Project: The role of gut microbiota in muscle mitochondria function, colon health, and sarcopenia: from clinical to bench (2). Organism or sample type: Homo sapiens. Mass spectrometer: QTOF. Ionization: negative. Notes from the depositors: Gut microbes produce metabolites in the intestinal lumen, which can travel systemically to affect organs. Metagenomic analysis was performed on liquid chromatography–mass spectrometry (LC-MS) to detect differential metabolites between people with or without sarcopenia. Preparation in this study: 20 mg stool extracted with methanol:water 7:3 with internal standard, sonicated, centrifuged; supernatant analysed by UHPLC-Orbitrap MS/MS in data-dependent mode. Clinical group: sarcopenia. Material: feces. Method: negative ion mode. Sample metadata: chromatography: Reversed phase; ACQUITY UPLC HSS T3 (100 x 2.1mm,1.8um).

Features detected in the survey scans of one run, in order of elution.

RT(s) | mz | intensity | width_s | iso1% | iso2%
155 | 115.040 | 2.7e2 | 4 | - | -
156 | 324.022 | 1.5e3 | 3 | - | -
156 | 189.076 | 6.3e2 | 3 | - | -
156 | 245.895 | 4.2e2 | 13 | - | -
157 | 243.172 | 1.4e3 | 4 | - | -
157 | 177.845 | 7.0e2 | 28 | - | -
157 | 223.846 | 5.9e2 | 5 | - | -
158 | 232.975 | 3.1e2 | 11 | - | -
158 | 124.891 | 3.1e2 | 6 | - | -
159 | 241.071 | 4.8e2 | 2 | - | -
159 | 355.103 | 4.0e2 | 3 | - | -
159 | 222.830 | 8.2e2 | 31 | - | -
159 | 173.045 | 6.5e2 | 8 | - | -
159 | 403.171 | 4.3e2 | 3 | - | -
159 | 295.082 | 4.2e2 | 4 | - | -
159 | 214.879 | 3.0e2 | 5 | - | -
160 | 232.119 | 1.5e3 | 3 | - | -
160 | 201.889 | 7.2e2 | 29 | - | -
160 | 184.884 | 3.8e2 | 11 | - | -
160 | 166.866 | 3.7e2 | 10 | - | -
160 | 189.858 | 3.3e2 | 5 | - | -
161 | 227.103 | 6.2e2 | 3 | - | -
161 | 97.961 | 2.7e2 | 7 | - | -
161 | 470.154 | 6.2e2 | 2 | - | -
161 | 325.007 | 5.1e2 | 2 | - | -
161 | 145.862 | 3.7e2 | 28 | - | -
162 | 458.261 | 1.7e3 | 4 | 28 | -
162 | 293.150 | 1.1e3 | 3 | - | -
162 | 241.108 | 4.6e2 | 2 | - | -
162 | 393.892 | 3.5e2 | 18 | - | -
162 | 130.943 | 3.4e2 | 11 | - | -
162 | 181.839 | 2.9e2 | 8 | - | -
163 | 145.051 | 4.3e2 | 3 | - | -
163 | 217.851 | 3.2e2 | 2 | - | -
163 | 712.360 | 1.4e3 | 3 | 31 | -
163 | 353.087 | 1.0e3 | 11 | - | -
163 | 516.098 | 8.0e2 | 3 | - | -
163 | 475.085 | 4.8e2 | 5 | - | -
163 | 281.248 | 3.6e2 | 14 | - | -
164 | 551.070 | 1.3e3 | 3 | - | -
164 | 553.085 | 7.0e2 | 2 | - | -
164 | 357.214 | 4.2e2 | 3 | - | -
164 | 477.098 | 4.1e2 | 2 | - | -
164 | 439.025 | 3.6e2 | 16 | - | -
164 | 538.079 | 2.7e2 | 2 | - | -
164 | 200.002 | 4.5e2 | 2 | - | -
164 | 524.180 | 3.4e2 | 2 | - | -
165 | 316.187 | 8.1e2 | 3 | - | -
165 | 584.133 | 4.6e2 | 2 | - | -
165 | 316.151 | 3.3e2 | 2 | - | -
165 | 196.061 | 6.7e2 | 2 | - | -
165 | 94.030 | 5.9e2 | 3 | - | -
165 | 406.181 | 4.3e2 | 3 | - | -
166 | 220.061 | 7.5e2 | 3 | - | -
166 | 195.933 | 5.2e2 | 55 | - | -
166 | 265.046 | 4.6e2 | 2 | - | -
166 | 263.140 | 4.5e2 | 2 | - | -
166 | 219.978 | 1.2e3 | 60 | - | -
166 | 783.397 | 3.9e2 | 2 | - | -
166 | 189.858 | 3.5e2 | 18 | - | -
167 | 343.889 | 7.0e2 | 3 | - | -
167 | 151.040 | 5.5e2 | 14 | - | -
167 | 226.035 | 5.2e2 | 3 | - | -
167 | 210.900 | 2.8e2 | 6 | - | -
167 | 341.892 | 6.5e2 | 2 | - | -
167 | 285.946 | 5.6e2 | 2 | - | -
168 | 330.202 | 2.7e2 | 2 | - | -
169 | 433.113 | 1.5e3 | 3 | - | -
169 | 343.198 | 1.0e3 | 3 | - | -
169 | 220.846 | 3.9e2 | 22 | - | -
170 | 165.020 | 6.0e2 | 17 | - | -
170 | 145.051 | 5.9e2 | 3 | - | -
170 | 428.251 | 5.0e2 | 2 | - | -
170 | 184.884 | 3.3e2 | 5 | - | -
170 | 185.082 | 3.3e2 | 12 | - | -
170 | 131.071 | 9.7e2 | 5 | - | -
170 | 236.056 | 8.6e2 | 4 | - | -
170 | 503.177 | 4.5e2 | 3 | - | -
170 | 117.056 | 4.2e2 | 9 | - | -
170 | 259.027 | 3.9e2 | 2 | - | -
170 | 159.066 | 3.2e2 | 3 | - | -
170 | 255.936 | 3.1e2 | 17 | - | -
171 | 271.047 | 1.6e3 | 3 | - | -
171 | 342.886 | 5.3e2 | 2 | - | -
171 | 259.109 | 4.0e2 | 2 | - | -
171 | 253.109 | 3.9e2 | 2 | - | -
171 | 455.118 | 1.4e3 | 3 | - | -
171 | 227.057 | 8.9e2 | 3 | - | -
171 | 344.884 | 4.5e2 | 2 | - | -
172 | 300.192 | 5.4e2 | 4 | - | -
172 | 154.087 | 3.7e2 | 2 | - | -
172 | 295.082 | 3.6e2 | 2 | - | -
172 | 210.900 | 2.4e2 | 5 | - | -
172 | 286.176 | 4.1e2 | 3 | - | -
173 | 358.198 | 1.1e3 | 4 | - | -
173 | 201.077 | 7.3e2 | 3 | - | -
173 | 179.841 | 6.7e2 | 31 | - | -
173 | 261.007 | 5.5e2 | 6 | - | -
173 | 166.088 | 5.4e2 | 2 | - | -
173 | 423.224 | 5.6e2 | 4 | - | -
173 | 203.886 | 5.3e2 | 28 | - | -
173 | 157.087 | 3.5e2 | 2 | - | -
174 | 528.266 | 1.1e3 | 4 | - | -
174 | 562.133 | 3.7e2 | 2 | - | -
174 | 130.943 | 3.3e2 | 9 | - | -
174 | 567.172 | 1.8e3 | 4 | 32 | -
174 | 589.153 | 6.7e2 | 4 | - | -
175 | 602.144 | 8.8e2 | 3 | - | -
175 | 540.153 | 7.5e2 | 3 | - | -
175 | 245.896 | 3.8e2 | 13 | - | -
175 | 261.088 | 3.5e2 | 6 | - | -
175 | 232.119 | 4.5e2 | 2 | - | -
175 | 181.839 | 3.5e2 | 10 | - | -
176 | 178.087 | 5.5e2 | 2 | - | -
176 | 203.832 | 4.3e2 | 34 | - | -
176 | 137.025 | 9.1e2 | 10 | - | -
176 | 223.844 | 6.8e2 | 25 | - | -
176 | 222.952 | 5.7e2 | 60 | - | -
176 | 187.098 | 4.2e2 | 50 | - | -
176 | 338.128 | 3.5e2 | 2 | - | -
176 | 349.094 | 2.6e2 | 2 | - | -
177 | 141.017 | 5.1e2 | 58 | - | -
178 | 255.232 | 4.5e2 | 5 | - | -
179 | 197.903 | 4.8e2 | 55 | - | -
179 | 119.018 | 4.4e2 | 2 | - | -
179 | 198.907 | 3.7e2 | 5 | - | -
179 | 279.860 | 3.3e2 | 3 | - | -
179 | 359.069 | 6.9e2 | 6 | - | -
179 | 243.896 | 5.4e2 | 19 | - | -
179 | 185.875 | 3.1e2 | 3 | - | -
180 | 172.098 | 6.6e2 | 3 | - | -
180 | 983.990 | 3.0e2 | 23 | - | -
180 | 399.188 | 6.0e2 | 3 | - | -
180 | 166.866 | 3.7e2 | 9 | - | -
181 | 305.079 | 5.3e2 | 2 | - | -
181 | 393.967 | 3.7e2 | 2 | - | -
181 | 955.970 | 2.8e2 | 6 | - | -
181 | 214.880 | 2.7e2 | 3 | - | -
181 | 269.102 | 1.1e3 | 3 | - | -
182 | 241.041 | 7.8e2 | 3 | - | -
182 | 160.040 | 7.1e2 | 3 | - | -
182 | 82.071 | 6.9e2 | 3 | - | -
182 | 325.957 | 4.2e2 | 2 | - | -
182 | 341.071 | 4.1e2 | 2 | - | -
182 | 307.082 | 3.4e2 | 3 | - | -
182 | 268.059 | 1.2e3 | 3 | - | -
182 | 347.918 | 9.7e2 | 3 | - | -
182 | 303.031 | 9.4e2 | 3 | - | -
182 | 263.103 | 4.6e2 | 3 | - | -
183 | 265.085 | 6.7e2 | 3 | - | -
183 | 327.955 | 3.7e2 | 2 | - | -
183 | 344.182 | 1.1e3 | 4 | - | -
183 | 486.256 | 5.3e2 | 3 | - | -
183 | 365.139 | 4.1e2 | 2 | - | -
184 | 137.061 | 1.4e3 | 3 | - | -
184 | 309.909 | 6.2e2 | 3 | - | -
184 | 345.886 | 5.8e2 | 3 | - | -
184 | 243.124 | 3.2e2 | 8 | - | -
184 | 599.237 | 1.5e3 | 2 | - | -
184 | 339.875 | 1.3e3 | 3 | - | -
184 | 537.245 | 9.3e2 | 3 | - | -
184 | 134.038 | 4.7e2 | 3 | - | -
184 | 203.033 | 4.5e2 | 2 | - | -
184 | 586.246 | 4.2e2 | 2 | - | -
184 | 224.941 | 4.0e2 | 2 | - | -
184 | 119.052 | 4.0e2 | 2 | - | -
184 | 454.197 | 3.8e2 | 4 | - | -
184 | 539.244 | 3.3e2 | 2 | - | -
185 | 341.873 | 1.5e3 | 4 | - | -
185 | 229.098 | 1.3e3 | 4 | - | -
185 | 369.191 | 1.2e3 | 3 | - | -
185 | 303.899 | 4.8e2 | 19 | - | -
185 | 177.020 | 4.1e2 | 5 | - | -
185 | 91.056 | 3.2e2 | 2 | - | -
185 | 209.046 | 1.2e3 | 4 | - | -
185 | 97.066 | 6.3e2 | 2 | - | -
185 | 193.050 | 3.5e2 | 2 | - | -
186 | 211.097 | 8.1e2 | 3 | - | -
186 | 278.910 | 3.8e2 | 2 | - | -
186 | 335.925 | 3.7e2 | 4 | - | -
187 | 427.951 | 1.8e3 | 4 | - | -
187 | 109.030 | 1.7e3 | 5 | - | -
187 | 93.035 | 1.6e3 | 3 | - | -
187 | 208.998 | 1.2e3 | 4 | - | -
187 | 196.025 | 9.5e2 | 4 | - | -
187 | 108.022 | 7.8e2 | 3 | - | -
187 | 265.988 | 7.0e2 | 4 | - | -
187 | 309.886 | 6.4e2 | 3 | - | -
187 | 277.155 | 6.3e2 | 5 | - | -
187 | 293.915 | 5.9e2 | 4 | - | -
187 | 358.013 | 5.8e2 | 2 | - | -
187 | 295.911 | 5.5e2 | 4 | - | -
187 | 257.081 | 5.4e2 | 2 | - | -
187 | 303.086 | 5.0e2 | 2 | - | -
187 | 77.040 | 4.0e2 | 2 | - | -
187 | 342.003 | 3.9e2 | 3 | - | -
187 | 173.022 | 3.6e2 | 3 | - | -
187 | 119.037 | 3.2e2 | 4 | - | -
187 | 236.017 | 1.2e3 | 4 | - | -
187 | 323.116 | 1.2e3 | 5 | - | -
187 | 429.948 | 1.2e3 | 3 | - | -
187 | 270.989 | 1.0e3 | 4 | - | -
187 | 493.080 | 8.2e2 | 2 | - | -
187 | 401.054 | 8.0e2 | 3 | - | -
187 | 404.030 | 7.8e2 | 3 | - | -
187 | 455.117 | 7.7e2 | 3 | - | -
187 | 123.045 | 7.0e2 | 3 | - | -
187 | 158.847 | 6.8e2 | 10 | - | -
187 | 338.900 | 6.2e2 | 4 | - | -
187 | 371.892 | 5.9e2 | 5 | - | -
187 | 276.913 | 5.7e2 | 3 | - | -
187 | 399.038 | 5.6e2 | 4 | - | -
187 | 377.010 | 5.4e2 | 3 | - | -
187 | 364.086 | 4.2e2 | 2 | - | -
187 | 439.002 | 4.1e2 | 2 | - | -
187 | 193.816 | 4.1e2 | 63 | - | -
187 | 167.035 | 3.9e2 | 3 | - | -
187 | 91.019 | 3.7e2 | 2 | - | -
187 | 166.833 | 3.1e2 | 9 | - | -
188 | 131.071 | 8.6e2 | 4 | - | -
188 | 309.029 | 5.1e2 | 4 | - | -
188 | 175.098 | 4.1e2 | 2 | - | -
188 | 314.978 | 3.8e2 | 3 | - | -
188 | 340.897 | 3.5e2 | 3 | - | -
188 | 955.968 | 3.2e2 | 7 | - | -
188 | 286.955 | 2.5e2 | 2 | - | -
188 | 233.043 | 7.1e2 | 4 | - | -
188 | 97.960 | 3.1e2 | 5 | - | -
188 | 145.861 | 2.8e2 | 3 | - | -
189 | 111.082 | 4.6e2 | 4 | - | -
189 | 281.248 | 3.2e2 | 4 | - | -
190 | 369.191 | 1.0e3 | 3 | - | -
190 | 172.098 | 6.9e2 | 3 | - | -
190 | 305.895 | 2.3e2 | 3 | - | -
190 | 258.008 | 1.8e3 | 4 | - | -
190 | 473.098 | 1.0e3 | 3 | - | -
190 | 599.237 | 1.0e3 | 2 | - | -
190 | 435.151 | 7.7e2 | 3 | - | -
190 | 537.244 | 6.7e2 | 2 | - | -
190 | 588.283 | 4.4e2 | 2 | - | -
190 | 197.903 | 4.0e2 | 17 | - | -
191 | 134.061 | 8.7e2 | 3 | - | -
191 | 178.050 | 1.8e3 | 3 | - | -
191 | 514.892 | 2.6e2 | 6 | - | -
192 | 516.212 | 1.2e3 | 3 | - | -
192 | 278.106 | 6.6e2 | 3 | - | -
192 | 530.929 | 1.3e3 | 2 | - | -
192 | 431.086 | 1.3e3 | 3 | - | -
192 | 528.932 | 1.2e3 | 3 | - | -
192 | 257.068 | 1.2e3 | 3 | - | -
192 | 453.069 | 1.0e3 | 3 | - | -
192 | 220.061 | 9.4e2 | 7 | - | -
192 | 92.051 | 8.4e2 | 3 | - | -
192 | 466.059 | 8.3e2 | 3 | - | -
192 | 596.302 | 7.2e2 | 2 | - | -
192 | 488.040 | 6.3e2 | 3 | - | -
192 | 213.077 | 5.8e2 | 3 | - | -
192 | 426.050 | 5.0e2 | 2 | - | -
192 | 492.956 | 4.4e2 | 3 | - | -
192 | 532.927 | 3.9e2 | 2 | - | -
192 | 450.097 | 3.5e2 | 2 | - | -
193 | 156.012 | 5.2e2 | 2 | - | -
193 | 119.037 | 3.2e2 | 9 | - | -
194 | 562.249 | 6.2e2 | 2 | - | -
194 | 165.056 | 5.6e2 | 5 | - | -
194 | 281.041 | 8.3e2 | 4 | - | -
194 | 224.056 | 5.0e2 | 2 | - | -
194 | 177.019 | 4.0e2 | 7 | - | -
194 | 234.077 | 3.9e2 | 2 | - | -
194 | 243.124 | 3.2e2 | 4 | - | -
195 | 231.069 | 1.2e3 | 3 | - | -
195 | 348.165 | 1.1e3 | 2 | - | -
195 | 446.012 | 8.4e2 | 2 | - | -
195 | 323.144 | 6.3e2 | 2 | - | -
195 | 410.034 | 5.6e2 | 2 | - | -
195 | 473.259 | 4.3e2 | 2 | - | -
195 | 448.009 | 8.7e2 | 3 | - | -
195 | 220.846 | 5.0e2 | 44 | - | -
195 | 97.960 | 3.1e2 | 4 | - | -
196 | 357.214 | 7.8e2 | 3 | - | -
196 | 241.108 | 3.8e2 | 3 | - | -
196 | 333.133 | 3.5e2 | 2 | - | -
196 | 269.914 | 3.2e2 | 12 | - | -
196 | 258.819 | 2.6e2 | 3 | - | -
197 | 243.081 | 1.8e3 | 3 | - | -
197 | 330.203 | 7.0e2 | 4 | - | -
197 | 195.933 | 5.6e2 | 14 | - | -
197 | 203.092 | 4.1e2 | 2 | - | -
197 | 173.081 | 3.2e2 | 16 | - | -
197 | 145.862 | 3.2e2 | 11 | - | -
197 | 381.192 | 5.6e2 | 2 | - | -
197 | 217.851 | 3.9e2 | 5 | - | -
197 | 371.229 | 3.4e2 | 3 | - | -
198 | 184.881 | 3.6e2 | 6 | - | -
198 | 347.125 | 4.4e2 | 2 | - | -
198 | 291.988 | 3.4e2 | 4 | - | -
199 | 143.071 | 1.1e3 | 35 | - | -
199 | 217.107 | 8.8e2 | 3 | - | -
199 | 253.108 | 5.6e2 | 6 | - | -
199 | 269.952 | 3.0e2 | 3 | - | -
199 | 269.102 | 1.1e3 | 3 | - | -
199 | 199.097 | 5.2e2 | 60 | - | -
199 | 189.858 | 4.3e2 | 14 | - | -
199 | 203.886 | 3.9e2 | 27 | - | -
199 | 166.866 | 3.8e2 | 13 | - | -
199 | 981.015 | 3.6e2 | 17 | - | -
199 | 245.895 | 3.2e2 | 8 | - | -
200 | 249.978 | 9.6e2 | 46 | - | -
200 | 201.889 | 6.7e2 | 10 | - | -
200 | 129.056 | 2.8e2 | 5 | - | -
200 | 198.907 | 4.5e2 | 41 | - | -
200 | 108.046 | 4.5e2 | 2 | - | -
200 | 408.092 | 3.2e2 | 2 | - | -
201 | 159.066 | 1.7e3 | 3 | - | -
201 | 307.085 | 9.3e2 | 3 | - | -
201 | 127.871 | 1.5e3 | 5 | - | -
201 | 257.932 | 7.4e2 | 3 | - | -
201 | 283.084 | 5.4e2 | 7 | - | -
201 | 490.230 | 5.1e2 | 3 | - | -
201 | 115.077 | 4.3e2 | 2 | - | -
202 | 255.936 | 1.2e3 | 3 | - | -
202 | 121.029 | 1.1e3 | 4 | - | -
202 | 206.082 | 5.5e2 | 3 | - | -
202 | 357.213 | 5.4e2 | 4 | - | -
202 | 277.155 | 1.4e3 | 5 | - | -
202 | 153.056 | 9.2e2 | 3 | - | -
202 | 277.921 | 5.6e2 | 3 | - | -
202 | 475.102 | 4.9e2 | 2 | - | -
202 | 279.917 | 4.8e2 | 2 | - | -
203 | 737.189 | 1.6e3 | 2 | - | -
203 | 453.069 | 1.5e3 | 3 | - | -
203 | 156.012 | 1.3e3 | 2 | - | -
203 | 528.932 | 1.2e3 | 3 | - | -
203 | 530.930 | 1.2e3 | 3 | - | -
203 | 92.051 | 1.1e3 | 3 | - | -
203 | 426.049 | 8.9e2 | 3 | - | -
203 | 532.926 | 6.0e2 | 2 | - | -
203 | 517.285 | 5.8e2 | 2 | - | -
203 | 136.041 | 5.1e2 | 4 | - | -
203 | 363.941 | 3.3e2 | 10 | - | -
204 | 362.145 | 8.3e2 | 2 | - | -
204 | 488.040 | 8.2e2 | 3 | - | -
204 | 766.101 | 8.0e2 | 2 | - | -
204 | 764.103 | 6.8e2 | 2 | - | -
204 | 457.024 | 1.8e3 | 3 | - | -
204 | 521.868 | 1.7e3 | 3 | - | -
204 | 557.845 | 1.5e3 | 2 | - | -
204 | 494.969 | 1.3e3 | 3 | - | -
204 | 523.865 | 1.3e3 | 3 | - | -
204 | 492.970 | 1.2e3 | 2 | - | -
204 | 299.149 | 1.2e3 | 3 | - | -
204 | 519.870 | 1.1e3 | 3 | - | -
204 | 559.842 | 9.8e2 | 2 | - | -
204 | 436.974 | 7.7e2 | 2 | - | -
204 | 555.847 | 7.6e2 | 2 | - | -
204 | 399.001 | 7.6e2 | 2 | - | -
204 | 508.999 | 6.3e2 | 3 | - | -
204 | 496.967 | 4.9e2 | 2 | - | -
204 | 450.094 | 4.7e2 | 3 | - | -
204 | 358.198 | 3.5e2 | 2 | - | -
204 | 87.045 | 3.5e2 | 2 | - | -
205 | 510.996 | 8.6e2 | 3 | - | -
205 | 585.324 | 5.6e2 | 3 | - | -
205 | 372.213 | 8.7e2 | 4 | - | -
205 | 549.159 | 4.9e2 | 3 | - | -
205 | 314.208 | 3.8e2 | 2 | - | -
206 | 384.087 | 6.7e2 | 5 | - | -
206 | 698.334 | 3.1e2 | 2 | - | -
206 | 366.076 | 1.2e3 | 4 | - | -
206 | 331.118 | 1.2e3 | 3 | - | -
206 | 394.114 | 9.0e2 | 3 | - | -
206 | 367.093 | 8.9e2 | 2 | - | -
206 | 257.932 | 7.1e2 | 3 | - | -
206 | 213.075 | 4.4e2 | 2 | - | -
206 | 300.193 | 4.1e2 | 3 | - | -
206 | 129.056 | 3.3e2 | 4 | - | -
207 | 225.982 | 9.0e2 | 4 | - | -
207 | 345.098 | 5.1e2 | 6 | - | -
207 | 329.100 | 5.0e2 | 2 | - | -
207 | 392.098 | 2.9e2 | 2 | - | -
207 | 333.134 | 1.2e3 | 3 | - | -
207 | 230.139 | 5.6e2 | 2 | - | -
208 | 170.884 | 4.3e2 | 44 | - | -
208 | 222.832 | 5.4e2 | 8 | - | -
208 | 261.134 | 5.3e2 | 2 | - | -
208 | 363.119 | 4.7e2 | 2 | - | -
208 | 217.853 | 3.1e2 | 4 | - | -
209 | 182.082 | 6.7e2 | 4 | - | -
209 | 247.118 | 5.2e2 | 4 | - | -
209 | 165.913 | 4.7e2 | 44 | - | -
209 | 255.232 | 3.6e2 | 8 | - | -
209 | 162.809 | 3.5e2 | 4 | - | -
209 | 367.102 | 1.1e3 | 4 | - | -
209 | 581.226 | 9.3e2 | 3 | - | -
209 | 483.259 | 6.2e2 | 2 | - | -
209 | 256.822 | 3.5e2 | 9 | - | -
209 | 119.948 | 3.3e2 | 16 | - | -
210 | 192.958 | 7.8e2 | 29 | - | -
210 | 515.118 | 7.5e2 | 4 | 37 | -
210 | 223.842 | 7.0e2 | 34 | - | -
